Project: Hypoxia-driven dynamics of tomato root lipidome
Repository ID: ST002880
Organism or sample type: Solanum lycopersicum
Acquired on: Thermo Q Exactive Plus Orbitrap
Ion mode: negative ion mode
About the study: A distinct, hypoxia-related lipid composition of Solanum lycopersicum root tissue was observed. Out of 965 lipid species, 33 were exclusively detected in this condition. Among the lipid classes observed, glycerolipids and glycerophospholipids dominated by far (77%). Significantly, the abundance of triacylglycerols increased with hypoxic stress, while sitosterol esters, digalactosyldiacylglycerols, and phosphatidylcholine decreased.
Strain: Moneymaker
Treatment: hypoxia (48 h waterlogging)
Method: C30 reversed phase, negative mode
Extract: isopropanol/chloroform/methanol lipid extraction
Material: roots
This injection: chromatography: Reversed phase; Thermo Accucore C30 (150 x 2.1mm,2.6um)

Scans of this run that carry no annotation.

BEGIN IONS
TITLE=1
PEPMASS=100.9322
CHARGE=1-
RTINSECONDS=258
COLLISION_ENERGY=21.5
83.9294 8
100.9322 999
END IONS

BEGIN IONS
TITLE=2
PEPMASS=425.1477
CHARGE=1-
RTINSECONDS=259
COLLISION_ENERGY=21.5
91.9399 156
100.9249 200
101.9227 202
192.9862 163
284.7133 179
323.1522 266
335.1527 504
356.1640 174
367.1433 999
380.1490 386
END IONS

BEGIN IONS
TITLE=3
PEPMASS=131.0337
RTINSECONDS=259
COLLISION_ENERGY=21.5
85.0641 49
87.0438 192
98.9379 66
99.9243 344
102.9046 33
113.9249 999
131.0336 103
END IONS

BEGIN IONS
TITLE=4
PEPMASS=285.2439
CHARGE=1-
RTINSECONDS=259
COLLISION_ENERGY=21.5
59.0123 251
285.2436 999
END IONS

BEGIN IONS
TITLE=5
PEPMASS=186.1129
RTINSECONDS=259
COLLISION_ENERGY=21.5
99.9245 48
125.0958 699
128.9956 35
139.8880 44
141.9038 38
142.8964 41
158.8919 85
186.1126 999
END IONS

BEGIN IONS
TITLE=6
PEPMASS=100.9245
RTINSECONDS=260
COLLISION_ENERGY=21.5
99.9243 315
100.9022 5
100.9246 285
100.9322 999
100.9654 6
END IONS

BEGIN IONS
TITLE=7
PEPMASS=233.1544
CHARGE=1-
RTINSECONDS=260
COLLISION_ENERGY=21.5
67.9612 6
83.0486 7
92.9915 6
97.0652 7
129.0173 11
159.0658 7
233.1543 999
END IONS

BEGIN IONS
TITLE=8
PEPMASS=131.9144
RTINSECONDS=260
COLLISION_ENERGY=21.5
70.2793 54
99.9244 91
100.9322 61
115.9194 999
END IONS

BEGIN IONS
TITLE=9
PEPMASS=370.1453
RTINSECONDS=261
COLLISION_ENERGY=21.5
58.0628 44
99.9243 999
105.0906 54
149.8806 51
190.2344 53
END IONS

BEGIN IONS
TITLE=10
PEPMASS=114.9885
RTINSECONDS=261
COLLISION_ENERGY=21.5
68.9942 85
97.9299 81
99.9244 999
END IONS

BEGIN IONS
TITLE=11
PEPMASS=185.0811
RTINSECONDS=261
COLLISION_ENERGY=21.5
53.0563 77
106.0484 91
117.9274 84
123.0802 165
125.0957 228
140.8989 267
141.0909 999
149.8230 75
156.8825 76
156.8938 456
185.0808 775
END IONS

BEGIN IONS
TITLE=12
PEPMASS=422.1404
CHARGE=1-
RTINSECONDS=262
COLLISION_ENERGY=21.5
71.0620 28
99.9243 861
100.9322 254
115.9194 503
116.9271 47
144.9223 558
308.0726 26
359.1324 39
373.1093 27
377.1427 999
391.1210 32
END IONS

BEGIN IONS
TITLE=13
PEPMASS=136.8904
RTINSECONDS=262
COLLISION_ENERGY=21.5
88.9929 16
93.0332 100
108.0202 15
108.8988 16
136.8905 999
END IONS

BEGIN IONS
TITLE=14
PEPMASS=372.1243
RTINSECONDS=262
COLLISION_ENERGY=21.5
99.9244 685
100.9322 235
115.0720 60
115.9194 692
116.9190 73
144.9220 446
177.0558 71
216.1425 61
251.2821 66
327.1276 999
END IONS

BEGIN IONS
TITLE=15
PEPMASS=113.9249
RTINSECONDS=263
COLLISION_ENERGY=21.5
59.0486 6
68.9943 209
69.9976 220
97.9298 115
113.9249 999
END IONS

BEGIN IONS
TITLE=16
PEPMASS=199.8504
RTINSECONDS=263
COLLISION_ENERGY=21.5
99.9243 48
155.1067 13
155.8923 9
199.8503 999
END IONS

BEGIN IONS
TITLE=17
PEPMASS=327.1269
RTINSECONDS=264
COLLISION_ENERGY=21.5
75.0073 32
83.0487 27
92.9565 12
115.9189 23
116.9272 112
177.1180 12
283.1374 28
327.1270 999
END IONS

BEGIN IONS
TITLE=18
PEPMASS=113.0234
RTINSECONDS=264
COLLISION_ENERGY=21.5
68.9942 999
END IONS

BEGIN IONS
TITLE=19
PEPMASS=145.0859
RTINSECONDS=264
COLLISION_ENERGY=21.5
99.9243 78
100.9322 834
101.0593 26
101.9325 77
115.9193 999
116.9194 95
116.9273 51
END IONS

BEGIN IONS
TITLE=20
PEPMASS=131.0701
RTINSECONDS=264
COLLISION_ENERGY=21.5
77.1028 48
85.0642 71
87.0436 212
98.9374 57
99.9243 441
113.9248 999
114.0378 40
131.0698 243
END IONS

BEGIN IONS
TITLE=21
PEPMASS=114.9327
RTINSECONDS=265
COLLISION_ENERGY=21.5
68.9942 84
97.9299 96
99.9243 758
114.9327 999
END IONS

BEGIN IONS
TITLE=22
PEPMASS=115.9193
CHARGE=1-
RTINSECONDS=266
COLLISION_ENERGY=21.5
70.9054 18
70.9086 6
99.9243 116
115.9194 999
END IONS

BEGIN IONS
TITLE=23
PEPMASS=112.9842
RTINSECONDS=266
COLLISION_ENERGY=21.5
68.9942 999
112.9842 93
END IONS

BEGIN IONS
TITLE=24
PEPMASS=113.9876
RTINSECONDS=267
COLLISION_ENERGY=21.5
68.9943 999
69.9976 889
97.9299 630
113.9875 130
END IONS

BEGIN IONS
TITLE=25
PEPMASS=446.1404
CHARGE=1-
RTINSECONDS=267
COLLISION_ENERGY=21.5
99.9244 579
100.9322 147
115.9192 333
116.9275 122
144.9221 593
210.2188 58
401.1432 999
END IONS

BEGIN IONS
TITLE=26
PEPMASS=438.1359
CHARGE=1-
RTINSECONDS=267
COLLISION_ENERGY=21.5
52.0138 133
99.9244 729
100.9322 211
115.9191 419
144.9221 436
205.8478 116
372.0796 136
393.1388 999
404.2849 129
END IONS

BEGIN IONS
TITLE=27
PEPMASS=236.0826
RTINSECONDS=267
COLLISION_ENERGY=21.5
69.9970 145
103.9187 578
112.9522 154
170.9280 167
174.0085 218
176.0242 523
178.0400 999
190.9277 243
198.7651 147
END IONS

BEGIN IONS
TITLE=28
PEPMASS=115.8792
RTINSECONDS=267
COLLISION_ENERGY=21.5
99.9244 999
END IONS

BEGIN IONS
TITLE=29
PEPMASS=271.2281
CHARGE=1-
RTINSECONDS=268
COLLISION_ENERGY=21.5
225.2225 21
271.2280 999
END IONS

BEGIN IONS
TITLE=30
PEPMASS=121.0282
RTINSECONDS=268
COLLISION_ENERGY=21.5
53.0122 15
68.5453 16
69.7821 126
69.7864 80
97.2672 24
115.7058 23
121.0282 999
END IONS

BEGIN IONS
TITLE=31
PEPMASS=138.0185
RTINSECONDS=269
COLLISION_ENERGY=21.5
108.0209 47
120.0235 33
138.0186 999
END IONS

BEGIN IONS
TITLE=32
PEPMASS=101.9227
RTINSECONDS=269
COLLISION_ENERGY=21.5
99.9243 999
101.9227 449
END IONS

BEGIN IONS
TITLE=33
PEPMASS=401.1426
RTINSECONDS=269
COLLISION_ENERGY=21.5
70.0794 28
70.0835 107
99.9239 11
115.9193 13
116.9272 176
135.9813 11
199.8513 15
221.0589 11
283.7815 45
299.1049 13
357.1507 15
401.1424 999
END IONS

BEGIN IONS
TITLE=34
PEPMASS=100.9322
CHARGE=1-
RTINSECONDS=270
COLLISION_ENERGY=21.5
99.9244 263
100.8983 6
100.9246 274
100.9322 999
END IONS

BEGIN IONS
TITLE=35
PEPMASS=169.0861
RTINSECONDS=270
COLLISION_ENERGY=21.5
97.0644 52
125.0593 107
125.0959 999
148.8095 44
169.0858 329
END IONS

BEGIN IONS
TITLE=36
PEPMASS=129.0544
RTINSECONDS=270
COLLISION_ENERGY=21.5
69.9914 999
84.9842 93
85.0279 260
99.9243 241
129.0539 106
END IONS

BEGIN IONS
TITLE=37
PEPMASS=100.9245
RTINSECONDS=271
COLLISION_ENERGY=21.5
83.9292 23
100.9246 999
END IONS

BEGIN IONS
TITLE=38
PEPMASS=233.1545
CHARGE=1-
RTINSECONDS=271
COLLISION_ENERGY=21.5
83.0487 12
90.0022 7
129.0184 7
156.1030 6
159.0657 9
188.9422 7
233.1543 999
END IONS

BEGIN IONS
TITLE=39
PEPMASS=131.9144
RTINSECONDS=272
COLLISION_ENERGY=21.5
99.9243 83
100.9320 50
115.9194 999
END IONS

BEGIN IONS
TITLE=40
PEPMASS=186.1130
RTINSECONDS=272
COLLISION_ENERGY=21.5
90.0190 33
99.9236 29
125.0959 585
142.1219 28
142.8971 54
158.8920 77
169.0854 40
186.1127 999
END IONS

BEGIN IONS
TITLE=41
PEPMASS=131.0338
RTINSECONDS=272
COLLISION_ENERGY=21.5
59.0121 44
85.0644 112
87.0437 148
90.9549 34
99.9244 330
113.9249 999
131.0338 120
END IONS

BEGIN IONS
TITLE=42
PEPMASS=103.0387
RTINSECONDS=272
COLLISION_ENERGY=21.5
57.0330 589
59.0123 86
59.0487 99
66.9181 87
70.0441 749
99.9240 104
100.9245 999
103.0386 271
END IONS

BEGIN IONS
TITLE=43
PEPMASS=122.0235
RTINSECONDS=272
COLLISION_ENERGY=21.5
54.7967 87
55.2336 84
71.1639 109
71.1697 420
71.1739 194
94.0284 425
122.0233 999
END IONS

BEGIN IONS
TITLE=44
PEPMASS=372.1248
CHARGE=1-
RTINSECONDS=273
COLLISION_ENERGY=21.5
99.9242 413
100.9325 135
115.9194 335
116.9268 46
130.1264 57
144.9225 416
200.8581 95
327.1271 999
330.8276 46
END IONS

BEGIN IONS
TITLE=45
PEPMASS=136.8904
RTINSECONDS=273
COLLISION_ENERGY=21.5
63.0537 24
93.0332 123
106.8709 22
136.8905 999
END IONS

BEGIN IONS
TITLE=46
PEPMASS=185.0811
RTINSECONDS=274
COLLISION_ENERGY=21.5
70.9584 148
70.9622 420
99.9242 145
123.0803 98
125.0961 206
140.8990 298
141.0910 999
156.8939 363
181.9457 76
185.0809 737
END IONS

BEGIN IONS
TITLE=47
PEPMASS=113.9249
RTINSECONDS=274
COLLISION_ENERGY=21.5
68.9942 172
69.9976 169
97.9299 117
113.9249 999
END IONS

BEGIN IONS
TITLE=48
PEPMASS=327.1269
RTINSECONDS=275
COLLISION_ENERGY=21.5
75.0072 28
83.0486 20
93.0451 14
99.9248 22
104.0723 13
115.9190 14
116.9270 128
283.1357 36
306.0048 14
320.7400 13
327.1271 999
END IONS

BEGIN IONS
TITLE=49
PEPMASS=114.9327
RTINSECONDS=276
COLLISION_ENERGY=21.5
68.9943 71
97.9300 105
99.9243 748
114.9327 999
END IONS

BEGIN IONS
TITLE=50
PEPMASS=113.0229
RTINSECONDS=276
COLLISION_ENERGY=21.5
68.9942 999
END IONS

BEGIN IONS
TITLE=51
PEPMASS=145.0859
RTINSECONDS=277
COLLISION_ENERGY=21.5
99.9242 81
100.9321 742
101.0594 22
101.9322 77
115.9193 999
116.9194 95
116.9273 35
END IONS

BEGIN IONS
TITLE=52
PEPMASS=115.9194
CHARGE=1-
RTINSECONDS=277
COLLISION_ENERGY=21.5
70.9022 9
70.9066 7
99.9243 123
115.9194 999
END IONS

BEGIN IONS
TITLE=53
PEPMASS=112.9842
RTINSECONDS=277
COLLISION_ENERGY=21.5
68.9943 999
112.9842 110
END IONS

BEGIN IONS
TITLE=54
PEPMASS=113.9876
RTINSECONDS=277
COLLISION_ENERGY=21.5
66.9498 38
68.9942 994
69.9976 999
97.9298 757
113.9877 153
END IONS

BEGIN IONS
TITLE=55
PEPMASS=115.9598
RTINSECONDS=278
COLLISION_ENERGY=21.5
99.9243 999
END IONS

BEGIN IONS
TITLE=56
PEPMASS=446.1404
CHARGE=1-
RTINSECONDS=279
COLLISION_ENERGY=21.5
99.9243 695
100.9321 129
115.9195 286
116.9274 124
144.9223 590
384.1404 43
401.1425 999
416.3128 30
431.0949 35
END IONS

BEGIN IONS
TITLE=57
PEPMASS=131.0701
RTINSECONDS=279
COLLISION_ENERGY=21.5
69.0332 42
81.0330 34
85.0643 48
87.0437 225
97.9611 32
98.9379 79
99.9243 462
113.0229 44
113.9248 999
131.0701 141
END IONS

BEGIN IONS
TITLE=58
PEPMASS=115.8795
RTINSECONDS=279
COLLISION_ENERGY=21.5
70.2978 120
99.9243 999
END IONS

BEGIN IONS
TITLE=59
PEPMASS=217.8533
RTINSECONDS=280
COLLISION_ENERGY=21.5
64.6314 56
71.1681 130
71.1728 146
71.1760 131
94.0116 64
126.7390 57
200.8509 246
217.8539 999
END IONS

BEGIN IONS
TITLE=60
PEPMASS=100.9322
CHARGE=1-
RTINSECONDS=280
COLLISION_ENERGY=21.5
83.9293 6
100.9321 999
END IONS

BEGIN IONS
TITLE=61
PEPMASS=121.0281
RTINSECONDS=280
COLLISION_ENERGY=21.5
83.9204 17
121.0282 999
END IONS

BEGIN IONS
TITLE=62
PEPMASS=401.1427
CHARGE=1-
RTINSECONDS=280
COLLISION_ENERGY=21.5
116.9272 178
170.1080 9
199.8488 14
283.7818 33
357.1525 17
363.1055 12
401.1424 999
END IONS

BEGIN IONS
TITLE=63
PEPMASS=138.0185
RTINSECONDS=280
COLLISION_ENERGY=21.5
56.0827 38
96.9798 44
108.0204 85
111.0080 48
138.0185 999
END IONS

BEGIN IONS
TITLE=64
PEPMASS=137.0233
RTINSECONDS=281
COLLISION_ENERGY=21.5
93.0331 869
99.9249 105
137.0234 999
END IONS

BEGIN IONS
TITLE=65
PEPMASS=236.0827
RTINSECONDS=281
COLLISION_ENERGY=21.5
85.0219 166
103.9188 592
120.1383 131
145.9296 370
176.0242 671
178.0397 999
190.9279 301
236.0832 182
END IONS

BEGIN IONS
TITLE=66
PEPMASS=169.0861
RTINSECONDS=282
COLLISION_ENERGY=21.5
69.0072 999
71.0486 47
79.1012 36
81.0959 34
95.1090 36
102.9656 37
125.0597 64
125.0959 799
169.0859 289
END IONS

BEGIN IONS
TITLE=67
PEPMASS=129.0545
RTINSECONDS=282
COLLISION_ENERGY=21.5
57.0332 187
70.9942 999
85.0279 610
99.9243 781
129.0546 219
END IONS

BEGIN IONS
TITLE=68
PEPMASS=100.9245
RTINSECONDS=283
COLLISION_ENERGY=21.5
99.9244 306
100.9025 6
100.9247 293
100.9322 999
100.9646 6
END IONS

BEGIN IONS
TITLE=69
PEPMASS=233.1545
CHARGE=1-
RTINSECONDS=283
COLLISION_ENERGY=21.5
83.0487 15
129.0187 9
176.9409 9
188.9406 12
200.8673 7
233.1541 999
END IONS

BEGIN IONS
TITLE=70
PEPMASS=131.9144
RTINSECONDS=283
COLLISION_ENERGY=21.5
99.9243 81
100.9321 64
115.9193 999
END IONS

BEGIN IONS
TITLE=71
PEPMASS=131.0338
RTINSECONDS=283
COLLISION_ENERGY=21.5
56.0226 33
70.0419 238
70.0464 135
85.0645 87
87.0438 167
98.9378 79
99.9245 324
113.9249 999
131.0335 94
END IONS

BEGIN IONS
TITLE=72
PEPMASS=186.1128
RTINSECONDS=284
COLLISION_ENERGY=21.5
73.0230 25
99.9240 34
125.0959 614
139.8878 33
142.0950 42
142.8973 52
158.8920 82
169.0858 35
170.0087 31
186.1127 999
END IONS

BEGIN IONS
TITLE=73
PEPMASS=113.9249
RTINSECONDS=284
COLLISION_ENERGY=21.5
56.0711 6
68.9942 202
69.9976 173
71.0620 36
73.0212 7
78.0909 6
97.9298 110
113.9249 999
END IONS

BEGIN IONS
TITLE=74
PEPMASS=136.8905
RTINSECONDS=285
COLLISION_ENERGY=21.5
93.0333 113
105.0561 21
136.8905 999
END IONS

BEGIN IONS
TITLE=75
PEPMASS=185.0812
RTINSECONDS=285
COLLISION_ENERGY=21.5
98.8824 84
99.9241 145
123.0798 161
125.0958 302
140.8986 313
141.0910 999
156.8938 431
169.2211 80
185.0811 730
END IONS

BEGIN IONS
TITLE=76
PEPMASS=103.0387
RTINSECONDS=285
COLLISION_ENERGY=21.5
57.0332 550
59.0487 205
99.9243 243
100.9245 999
103.0385 492
END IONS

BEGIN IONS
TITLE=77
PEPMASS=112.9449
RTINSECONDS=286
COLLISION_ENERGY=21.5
68.9942 999
END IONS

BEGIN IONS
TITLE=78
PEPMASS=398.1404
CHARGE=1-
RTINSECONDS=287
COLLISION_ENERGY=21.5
99.9245 676
115.9192 420
144.9223 424
292.8293 102
353.1421 999
END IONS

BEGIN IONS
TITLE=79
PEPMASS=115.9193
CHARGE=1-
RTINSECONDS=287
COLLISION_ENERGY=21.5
70.8676 19
99.9243 113
100.9244 5
115.9194 999
END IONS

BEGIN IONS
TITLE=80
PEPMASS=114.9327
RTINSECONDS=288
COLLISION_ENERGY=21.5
68.9942 64
97.9300 87
99.9243 689
114.9327 999
END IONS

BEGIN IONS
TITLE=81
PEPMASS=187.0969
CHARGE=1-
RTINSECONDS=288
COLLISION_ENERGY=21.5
76.9069 19
97.9298 28
98.9375 25
99.9240 41
113.9249 42
125.0958 476
126.0988 23
141.1268 19
142.8970 33
142.9274 23
143.8979 41
158.8926 56
159.8925 55
187.0969 999
END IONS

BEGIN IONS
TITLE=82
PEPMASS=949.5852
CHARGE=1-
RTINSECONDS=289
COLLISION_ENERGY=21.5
211.0760 420
400.7705 21
451.2212 29
451.2856 999
620.3958 26
636.7303 23
858.7599 21
END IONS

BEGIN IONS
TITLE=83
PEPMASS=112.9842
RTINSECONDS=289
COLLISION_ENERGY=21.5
68.9943 999
70.4366 21
112.9842 100
END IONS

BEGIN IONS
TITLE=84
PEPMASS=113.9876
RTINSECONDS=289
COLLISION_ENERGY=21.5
68.9943 999
69.9976 741
97.9299 544
113.9876 165
END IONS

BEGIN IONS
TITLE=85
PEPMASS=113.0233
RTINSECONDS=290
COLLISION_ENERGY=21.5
68.9942 999
END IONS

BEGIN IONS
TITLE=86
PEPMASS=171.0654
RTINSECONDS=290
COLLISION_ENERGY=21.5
111.0804 139
127.0751 999
127.1111 159
171.0656 607
END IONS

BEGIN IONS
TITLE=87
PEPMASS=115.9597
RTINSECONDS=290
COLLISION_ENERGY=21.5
70.5321 88
99.9243 999
END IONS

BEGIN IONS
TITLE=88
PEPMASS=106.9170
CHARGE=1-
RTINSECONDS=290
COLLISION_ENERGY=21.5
62.0133 215
65.9971 380
89.9243 449
106.9170 999
END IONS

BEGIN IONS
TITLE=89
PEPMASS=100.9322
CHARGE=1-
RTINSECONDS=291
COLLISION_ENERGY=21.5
70.7768 18
100.9321 999
END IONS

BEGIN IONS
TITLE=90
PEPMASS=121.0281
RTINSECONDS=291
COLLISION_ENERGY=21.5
70.0625 16
94.0282 33
100.9243 25
102.1359 16
121.0282 999
END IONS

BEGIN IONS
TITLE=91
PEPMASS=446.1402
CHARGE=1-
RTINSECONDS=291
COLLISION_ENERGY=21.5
69.9044 200
69.9086 906
85.0269 83
99.9242 804
100.9323 176
106.0986 92
110.8461 85
115.9191 377
116.9274 125
144.9221 600
401.1423 999
END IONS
